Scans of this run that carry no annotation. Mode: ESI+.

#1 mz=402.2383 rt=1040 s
204.137 161
227.187 124
279.138 136
283.251 752
317.314 154
318.273 496
329.228 102
342.073 119
357.322 234
366.414 200
375.445 120
384.392 1000
385.283 659
393.262 106

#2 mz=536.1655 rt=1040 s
149.045 528
158.114 54
167.055 100
209.982 58
221.083 109
223.064 97
281.051 999
299.061 1000
326.966 64
341.016 180
344.977 244
359.028 98
415.036 535
427.222 55

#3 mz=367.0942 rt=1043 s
160.082 103
207.199 68
241.132 69
245.299 104
249.151 155
265.211 137
293.341 67
307.334 87
309.043 608
311.230 146
331.383 155
340.170 122
348.390 90
349.301 1000

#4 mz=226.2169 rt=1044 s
84.105 54
123.019 101
125.125 44
136.181 49
137.123 47
166.180 542
167.194 325
191.170 64
194.146 95
208.193 1000

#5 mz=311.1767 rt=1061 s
109.124 186
123.119 289
134.928 903
136.989 194
151.094 687
161.080 389
165.210 437
177.074 231
179.173 229
191.164 287
205.162 303
233.150 1000
275.234 674
293.230 943

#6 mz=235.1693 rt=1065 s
97.041 695
118.046 179
137.044 280
150.978 909
159.154 102
161.102 160
163.106 126
165.102 827
175.009 321
179.116 720
189.153 121
193.164 506
207.109 378
217.228 1000

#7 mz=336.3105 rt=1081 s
179.147 85
222.171 130
240.233 124
248.274 105
254.829 256
273.181 76
274.250 97
280.238 403
290.185 101
292.004 59
306.286 86
308.157 184
318.339 688
319.271 1000

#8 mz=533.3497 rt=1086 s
233.090 213
274.341 185
313.298 385
353.132 238
357.221 305
413.263 293
429.681 166
449.402 185
470.548 288
473.380 180
477.364 1000
509.336 173
515.393 908
516.469 679

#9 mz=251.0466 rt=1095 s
117.084 224
120.036 76
123.048 154
155.004 38
169.021 47
175.040 230
187.181 52
191.125 192
193.114 68
205.216 156
215.221 85
219.098 70
223.115 59
233.225 1000

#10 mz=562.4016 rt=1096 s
351.194 398
385.285 463
393.253 458
423.266 605
425.345 493
477.357 1000
499.327 560
503.326 869
505.499 524
517.487 757
527.525 459
543.966 443
544.677 860
545.411 679

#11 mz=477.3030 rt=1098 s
102.128 165
234.100 52
307.111 65
308.112 322
309.114 301
316.889 55
331.292 58
363.172 120
364.175 611
365.178 1000
376.723 53
384.103 50
421.244 77
443.249 49

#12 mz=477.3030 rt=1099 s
363.275 22
364.209 83
365.176 100
419.329 27
420.302 374
421.290 1000
421.997 22
459.453 49
460.406 44

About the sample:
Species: Homo sapiens
Acquired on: LTQ Orbitrap Velos
Time: 12 h
Treatment: mock infection (no virus)
Material: primary lung fibroblasts
Method: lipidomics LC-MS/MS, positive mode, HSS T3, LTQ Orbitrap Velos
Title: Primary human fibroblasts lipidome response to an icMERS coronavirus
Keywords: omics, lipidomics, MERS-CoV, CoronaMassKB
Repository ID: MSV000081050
